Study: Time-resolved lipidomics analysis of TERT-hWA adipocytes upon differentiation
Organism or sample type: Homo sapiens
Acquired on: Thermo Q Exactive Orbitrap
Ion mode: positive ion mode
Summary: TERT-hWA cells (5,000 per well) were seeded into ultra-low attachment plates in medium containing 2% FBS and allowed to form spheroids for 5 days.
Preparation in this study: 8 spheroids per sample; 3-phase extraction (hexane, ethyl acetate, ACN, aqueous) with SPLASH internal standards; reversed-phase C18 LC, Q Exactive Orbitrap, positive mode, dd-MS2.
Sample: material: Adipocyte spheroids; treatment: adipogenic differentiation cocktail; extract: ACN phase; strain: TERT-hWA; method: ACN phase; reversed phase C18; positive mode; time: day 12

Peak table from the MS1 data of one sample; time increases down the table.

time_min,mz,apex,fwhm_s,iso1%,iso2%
7.59,366.2643,3.3e4,53,-,-
7.59,439.8722,2.8e4,32,-,-
7.64,269.0746,5.2e4,505,-,-
7.68,472.4380,5.2e4,35,-,-
7.68,308.2073,3.3e4,106,-,-
7.73,886.7691,3.2e4,69,-,-
7.73,476.9061,3.2e4,16,-,-
7.73,292.2123,3.0e4,64,-,-
7.73,346.0322,3.0e4,45,-,-
7.77,548.4683,1.3e5,42,35,-
7.77,307.1904,4.9e4,40,-,-
7.77,702.5373,3.4e4,61,-,-
7.77,399.2505,2.9e4,40,-,-
7.77,293.2885,2.6e4,13,-,-
7.82,778.5393,1.2e5,21,46,-
7.82,463.3193,8.1e4,48,37,-
7.82,290.1602,4.1e4,34,-,-
7.86,728.5234,8.0e4,34,45,-
7.86,764.5449,5.7e4,16,-,-
7.86,514.8763,4.1e4,321,-,-
7.86,557.4458,3.7e4,122,-,-
7.86,283.1756,3.1e4,27,-,-
7.90,499.3193,1.6e5,34,32,-
7.90,844.7948,3.4e4,88,-,-
7.90,262.2533,2.7e4,26,-,-
7.95,589.3899,1.3e5,11,-,-
7.95,575.5046,8.8e4,13,-,-
7.95,857.5159,7.9e4,11,-,-
7.95,460.3065,3.1e4,56,-,-
7.95,265.1801,2.7e4,29,-,-
7.99,809.5183,1.4e5,11,-,-
7.99,831.5005,1.3e5,11,-,-
7.99,853.4823,9.2e4,11,-,-
7.99,448.4368,5.0e4,24,-,-
7.99,273.1390,2.8e4,40,-,-
7.99,309.2836,2.8e4,19,-,-
7.99,309.1679,2.5e4,18,-,-
8.04,902.5765,1.5e5,13,49,-
8.04,881.5161,9.1e4,13,-,-
8.04,599.5046,8.1e4,11,-,-
8.04,264.9286,5.9e4,326,-,-
8.04,375.0668,4.1e4,444,-,-
8.04,276.1809,3.3e4,154,-,-
8.08,662.5128,4.3e4,21,-,-
8.08,271.1536,2.8e4,29,-,-
8.12,330.1915,2.9e4,24,-,-
8.17,638.4427,3.9e4,13,-,-
8.17,381.3418,3.1e4,24,-,-
8.21,756.4798,1.1e5,19,43,-
8.21,537.3564,1.1e5,18,34,-
8.21,760.5134,5.1e4,37,-,-
8.21,777.8131,3.4e4,154,-,-
8.26,778.4619,5.7e4,13,-,-
8.26,800.4437,3.4e4,11,-,-
8.26,834.7667,2.8e4,19,-,-
8.30,686.1832,1.4e5,13,56,40
8.30,393.3395,6.1e4,19,-,-
8.30,497.3611,5.6e4,32,-,-
8.30,475.3790,5.2e4,35,-,-
8.30,462.1472,4.4e4,163,-,-
8.30,784.5141,3.8e4,11,-,-
8.30,311.1848,2.7e4,19,-,-
8.34,445.3354,5.2e4,13,-,-
8.34,483.2915,4.2e4,16,-,-
8.34,316.1756,3.3e4,46,-,-
8.39,654.2479,1.5e5,16,58,39
8.39,495.8344,3.2e4,21,-,-
8.39,476.9064,2.8e4,21,-,-
8.44,344.2071,3.5e4,56,-,-
8.44,635.8796,2.5e4,32,-,-
8.48,852.5601,1.1e5,16,-,-
8.48,964.7863,3.9e4,85,-,-
8.48,974.8147,3.8e4,16,-,-
8.52,508.8576,3.1e4,35,-,-
8.52,271.1534,3.1e4,16,-,-
8.57,754.5332,1.4e5,30,35,-
8.57,724.5076,1.2e5,21,43,-
8.57,569.3855,6.6e4,16,-,-
8.57,888.4962,6.5e4,16,-,-
8.57,679.4499,6.0e4,13,-,-
8.57,696.4760,4.9e4,13,-,-
8.57,701.4320,4.4e4,13,-,-
8.62,803.5431,4.6e4,67,-,-
8.62,251.1641,4.0e4,304,-,-
8.62,810.4792,3.7e4,11,-,-
8.62,257.1366,3.5e4,152,-,-
8.62,259.1524,2.8e4,30,-,-
8.62,367.1732,2.7e4,48,-,-
8.66,807.5737,6.1e4,38,-,-
8.66,704.5871,3.9e4,13,-,-
8.66,704.4591,3.7e4,19,-,-
8.66,283.1156,3.1e4,56,-,-
8.70,479.3945,3.7e4,64,-,-
8.70,377.3268,3.6e4,78,-,-
8.70,374.2539,3.0e4,24,-,-
8.75,738.5074,1.4e5,11,-,-
8.75,732.4565,1.2e5,13,-,-
8.75,787.6192,1.1e5,11,-,-
8.75,922.5004,1.1e5,11,-,-
8.75,794.4922,9.6e4,24,48,-
8.75,874.5578,8.9e4,21,58,-
8.75,768.4943,6.4e4,19,-,-
8.75,777.5390,6.2e4,16,-,-
8.75,844.4841,6.1e4,11,-,-
8.75,341.1576,6.1e4,224,-,-
8.75,763.5370,5.8e4,11,-,-
8.75,350.2177,5.1e4,388,-,-
8.75,785.5840,4.9e4,11,-,-
8.75,404.4100,4.5e4,19,-,-
8.75,299.2584,4.3e4,208,-,-
8.75,404.2648,3.9e4,227,-,-
8.75,294.1917,3.4e4,51,-,-
8.75,297.1311,3.3e4,21,-,-
8.75,290.1601,3.2e4,80,-,-
8.79,569.5420,7.1e4,11,-,-
8.79,990.4882,7.1e4,11,-,-
8.79,778.5372,6.1e4,43,-,-
8.79,322.2227,4.5e4,484,-,-
8.79,320.2435,3.3e4,179,-,-
8.79,326.2689,3.2e4,93,-,-
8.79,308.2072,3.2e4,46,-,-
8.79,381.1888,3.1e4,16,-,-
8.79,408.2601,3.0e4,32,-,-
8.79,281.1364,2.6e4,64,-,-
8.84,904.5916,8.4e4,11,-,-
8.84,393.2878,3.8e4,38,-,-
8.84,343.1732,3.1e4,46,-,-
8.84,339.2892,2.9e4,27,-,-
8.88,878.5760,7.9e4,11,-,-
8.88,337.2350,3.5e4,155,-,-
8.88,294.2642,3.3e4,64,-,-
8.88,292.2120,2.9e4,27,-,-
8.93,792.5761,1.2e5,19,46,-
8.93,603.4055,9.9e4,13,-,-
8.93,481.4736,6.0e4,24,-,-
8.93,776.8074,3.8e4,48,-,-
8.93,777.8126,3.2e4,51,-,-
8.97,648.4635,9.7e4,13,-,-
8.97,625.3870,8.5e4,11,-,-
8.97,283.1904,2.9e4,38,-,-
9.02,330.1914,2.8e4,24,-,-
9.02,265.1426,2.7e4,19,-,-
9.06,880.5918,1.2e5,16,60,-
9.06,714.5079,8.8e4,43,-,-
9.06,499.2896,5.1e4,14,-,-
9.06,431.2390,3.7e4,54,-,-
9.06,399.2505,3.3e4,64,-,-
9.06,428.8390,3.3e4,48,-,-
9.11,859.5319,1.2e5,11,-,-
9.11,577.5200,1.1e5,13,-,-
9.11,684.8041,5.0e4,315,-,-
9.11,802.5360,4.3e4,11,-,-
9.11,844.7948,3.5e4,27,-,-
9.11,470.8127,3.2e4,46,-,-
9.11,402.8250,3.1e4,54,-,-
9.15,837.5499,8.6e4,11,-,-
9.15,719.8549,4.1e4,226,-,-
9.15,974.8152,3.9e4,19,-,-
9.15,476.9063,3.1e4,16,-,-
9.15,364.3062,2.8e4,19,-,-
9.20,828.8107,7.6e4,245,-,-
9.20,329.1575,5.5e4,270,-,-
9.20,692.5233,4.7e4,21,-,-
9.20,567.8924,4.2e4,251,-,-
9.20,330.2640,3.2e4,67,-,-
9.20,325.1996,3.1e4,160,-,-
9.20,332.2434,2.9e4,30,-,-
9.20,344.2070,2.9e4,24,-,-
9.20,271.1534,2.8e4,16,-,-
9.20,460.3064,2.7e4,32,-,-
9.24,745.5585,9.7e4,29,41,-
9.24,641.8383,5.2e4,294,-,-
9.24,391.1078,4.8e4,226,-,-
9.24,273.1389,3.4e4,51,-,-
9.24,297.1690,2.6e4,35,-,-
9.24,259.2055,2.6e4,19,-,-
9.29,504.4994,3.5e4,11,-,-
9.29,276.8788,3.1e4,30,-,-
9.29,295.9427,2.7e4,13,-,-
9.33,766.5620,6.0e4,11,-,-
9.33,499.9053,5.2e4,302,-,-
9.33,332.9160,4.1e4,235,-,-
9.33,295.1156,3.6e4,78,-,-
9.33,582.8635,3.2e4,46,-,-
9.33,421.8891,3.0e4,37,-,-
9.33,427.8470,3.0e4,40,-,-
9.33,366.2642,2.9e4,19,-,-
9.33,374.2541,2.9e4,32,-,-
9.33,555.1774,2.6e4,19,-,-
9.37,646.4821,5.4e4,19,-,-
9.37,788.5448,5.1e4,32,-,-
9.37,719.5715,5.0e4,13,-,-
9.37,688.5251,4.9e4,48,-,-
9.37,373.0698,4.1e4,235,-,-
9.37,715.5113,3.9e4,32,-,-
9.37,323.1469,3.7e4,141,-,-
9.37,400.8281,3.5e4,56,-,-
9.37,319.2244,3.2e4,59,-,-
9.37,495.8343,3.1e4,43,-,-
9.37,424.8978,3.0e4,43,-,-
9.42,559.4344,9.7e4,11,-,-
9.42,672.4964,5.8e4,35,-,-
9.42,283.1524,4.6e4,202,-,-
9.46,565.3878,6.9e4,13,-,-
9.46,714.5435,5.5e4,32,-,-
9.46,651.8675,5.4e4,267,-,-
9.46,760.2021,5.3e4,11,-,-
9.46,325.1627,4.3e4,184,-,-
9.46,806.4940,4.2e4,11,-,-
9.46,761.2020,4.2e4,11,-,-
9.46,787.8422,3.0e4,16,-,-
9.46,480.1586,2.8e4,19,-,-
9.51,757.4451,1.5e5,11,47,-
9.51,592.4580,1.4e5,13,-,-
9.51,572.4891,1.1e5,16,-,-
9.51,832.5862,1.0e5,21,46,-
9.51,780.5204,9.4e4,11,-,-
9.51,735.4635,8.3e4,11,-,-
9.51,784.5114,8.0e4,19,-,-
9.51,297.1853,7.2e4,11,-,-
9.51,666.6041,5.4e4,16,-,-
9.51,265.1800,3.8e4,51,-,-
9.51,416.8130,3.8e4,19,-,-
9.51,322.2955,3.0e4,64,-,-
9.55,964.7858,4.0e4,54,-,-
9.55,352.1031,3.1e4,51,-,-
9.60,728.2666,7.5e4,11,-,-
9.60,896.7981,6.1e4,61,-,-
9.60,640.5885,5.8e4,21,-,-
9.60,399.1784,4.4e4,229,-,-
9.60,468.8909,3.8e4,56,-,-
9.60,310.9132,3.7e4,56,-,-
9.60,276.8787,3.5e4,11,-,-
9.60,309.1311,3.4e4,16,-,-
9.60,281.1653,3.4e4,54,-,-
9.60,844.7941,3.3e4,11,-,-
9.60,343.1731,3.2e4,29,-,-
9.60,311.1845,2.7e4,35,-,-
9.64,838.8394,7.8e4,248,-,-
9.64,906.8270,5.6e4,197,-,-
9.64,694.8332,5.5e4,296,-,-
9.64,350.9874,5.0e4,233,-,-
9.64,762.8210,4.3e4,243,-,-
9.64,752.7915,4.2e4,46,-,-
9.64,400.9035,3.9e4,286,-,-
9.64,339.1418,3.6e4,187,-,-
9.64,538.8003,3.6e4,46,-,-
9.64,368.8719,3.4e4,19,-,-
9.68,431.9180,6.8e4,334,-,-
9.68,690.5419,5.5e4,21,-,-
9.68,268.1547,4.6e4,382,-,-
9.68,818.7819,4.6e4,54,-,-
9.68,359.2410,4.0e4,77,-,-
9.68,385.1540,3.9e4,48,-,-
9.68,340.9305,3.8e4,54,-,-
9.68,326.2541,3.5e4,69,-,-
9.68,283.1904,3.0e4,16,-,-
9.73,369.1891,3.6e4,152,-,-
9.73,313.2358,3.6e4,192,-,-
9.73,326.2686,3.1e4,29,-,-
9.77,414.3130,4.6e4,86,-,-
9.77,557.4460,4.0e4,94,-,-
9.77,781.6441,3.8e4,27,-,-
9.77,257.0995,3.6e4,24,-,-
9.82,748.5281,1.4e5,16,-,-
9.82,738.7016,8.7e4,16,-,-
9.82,716.5581,6.0e4,35,-,-
9.82,253.2162,4.0e4,161,-,-
9.86,793.5447,1.5e5,19,44,-
9.86,776.6038,1.2e5,22,-,-
9.86,732.6607,1.1e5,24,-,-
9.86,744.4944,8.2e4,11,-,-
9.86,818.5875,4.8e4,13,-,-
9.86,541.4511,4.3e4,73,-,-
9.91,1120.8115,1.2e5,14,-,-
9.91,746.5922,1.1e5,14,105,-
9.91,740.0436,1.1e5,19,107,-
9.91,738.5776,1.1e5,22,-,-
9.91,1026.4845,1.1e5,16,51,-
9.91,896.6041,1.1e5,19,-,-
9.91,834.6014,9.8e4,24,63,-
9.91,759.6270,9.5e4,19,-,-
9.91,880.4823,8.8e4,24,-,-
9.91,738.5920,8.0e4,19,-,-
9.91,874.4859,7.3e4,22,-,-
9.91,948.4692,7.3e4,22,-,-
9.91,1016.4558,6.3e4,16,-,-
9.91,964.5893,6.1e4,19,-,-
9.91,517.4266,6.1e4,32,-,-
9.91,1094.4713,5.8e4,24,-,-
9.91,300.1809,4.8e4,415,-,-
9.91,791.5760,4.3e4,19,-,-
9.91,377.3262,4.2e4,35,-,-
9.91,539.4072,4.1e4,16,-,-
9.91,327.3814,4.1e4,16,-,-
9.95,796.5255,7.8e4,19,-,-
9.95,872.5371,7.3e4,19,-,-
9.95,823.0248,6.3e4,14,-,-
9.95,852.5031,6.2e4,14,-,-
9.95,779.5429,6.1e4,16,-,-
9.95,1121.3134,5.3e4,11,-,-
9.95,742.0291,5.2e4,14,-,-
9.95,896.4616,4.1e4,16,-,-
9.95,276.1808,4.0e4,91,-,-
9.95,276.2173,3.9e4,259,-,-
10.00,760.4854,1.2e5,14,-,-
10.00,830.5664,1.1e5,24,53,-
10.00,828.4718,6.2e4,11,-,-
10.00,293.1732,5.1e4,348,-,-
10.00,310.2229,5.0e4,316,-,-
10.00,348.3473,4.3e4,19,-,-
10.00,294.1913,3.2e4,33,-,-
10.04,788.5233,1.3e5,24,90,-
10.04,792.5505,1.3e5,16,-,-
10.04,838.4958,7.8e4,19,-,-
10.04,549.4876,7.7e4,11,-,-
10.04,732.4286,6.3e4,19,-,-
10.04,420.2601,5.2e4,248,-,-
10.04,326.2689,4.2e4,16,-,-
10.04,688.5214,3.5e4,24,-,-
10.04,443.3345,3.4e4,35,-,-
10.04,480.1580,3.4e4,30,-,-
10.09,784.4860,1.0e5,14,-,-
10.09,938.4315,9.1e4,14,-,-
10.09,664.4928,7.5e4,19,-,-
10.09,729.5927,7.4e4,19,-,-
10.09,546.3434,4.3e4,148,-,-
10.09,271.1533,3.8e4,54,-,-
10.13,870.4443,1.5e5,16,-,-
10.13,906.6068,1.3e5,14,-,-
10.13,700.5723,9.7e4,11,-,-
10.13,253.1425,4.6e4,278,-,-
10.13,339.1416,4.3e4,22,-,-
10.13,560.4228,4.1e4,27,-,-
10.18,999.2892,1.2e5,11,-,-
10.18,998.2898,1.1e5,11,-,-
10.18,722.5566,8.4e4,14,-,-
10.18,334.2227,6.2e4,1144,-,-
10.18,450.3581,5.0e4,46,-,-
10.18,258.2066,4.2e4,11,-,-
10.18,896.7955,4.0e4,14,-,-
10.18,323.1466,3.9e4,46,-,-
10.18,448.3500,3.8e4,19,-,-
10.23,283.1523,4.8e4,22,-,-
10.23,360.3108,4.1e4,38,-,-
10.27,352.2334,5.4e4,526,-,-
10.27,906.8273,4.6e4,11,-,-
10.27,369.1888,4.1e4,14,-,-
10.27,499.9051,4.1e4,19,-,-
10.27,616.8171,4.1e4,14,-,-
10.27,470.4207,4.0e4,22,-,-
10.27,283.2261,3.8e4,14,-,-
10.27,269.0745,3.6e4,22,-,-
10.27,295.1155,3.5e4,16,-,-
10.32,828.8109,6.1e4,24,-,-
10.32,285.1311,5.6e4,321,-,-
10.32,573.8506,4.8e4,11,-,-
10.32,399.1781,3.9e4,14,-,-
10.32,326.2538,3.8e4,30,-,-
10.32,409.2337,3.5e4,16,-,-
10.32,294.2640,3.4e4,19,-,-
10.41,462.1468,4.9e4,49,-,-
10.45,698.5146,9.0e4,11,-,-
10.45,778.0722,7.5e4,16,72,-
10.45,320.2071,5.8e4,270,-,-
10.50,753.8463,1.5e5,30,-,-
10.50,685.5515,1.3e5,70,53,-
10.50,706.5901,1.2e5,22,-,-
10.50,901.5437,1.2e5,24,51,-
10.50,969.5308,1.1e5,22,66,-
10.50,754.0728,1.1e5,16,-,-
10.50,895.5487,1.0e5,22,-,-
10.50,753.4825,9.7e4,22,-,-
10.50,1115.5334,9.5e4,30,-,-
10.50,877.5760,9.0e4,22,90,-
10.50,873.5688,8.7e4,19,-,-
10.50,912.0686,7.7e4,16,-,-
10.50,1037.5190,7.0e4,27,69,-
10.50,764.5629,6.0e4,14,-,-
10.54,1151.8971,1.5e5,14,125,-
10.54,490.4262,1.2e5,16,-,-
10.54,844.0805,1.0e5,11,-,-
10.54,859.5627,1.0e5,16,-,-
10.54,764.1014,8.6e4,14,-,-
10.54,531.4411,7.9e4,38,-,-
10.54,1186.3925,5.9e4,11,-,-
10.54,734.2176,5.6e4,14,-,-
10.54,557.4458,4.2e4,62,-,-
10.54,313.2354,4.0e4,27,-,-
10.59,753.5027,1.6e5,24,41,-
10.59,518.4579,5.7e4,11,-,-
10.59,739.5482,5.3e4,33,-,-
10.59,259.1524,4.1e4,38,-,-
10.59,286.2014,4.0e4,38,-,-
10.63,690.5425,7.0e4,30,-,-
10.63,299.2581,4.9e4,35,-,-
10.63,415.1862,4.3e4,33,-,-
10.68,710.5604,1.1e5,11,-,-
10.68,772.5250,8.8e4,19,-,-
10.68,717.5920,8.3e4,27,-,-
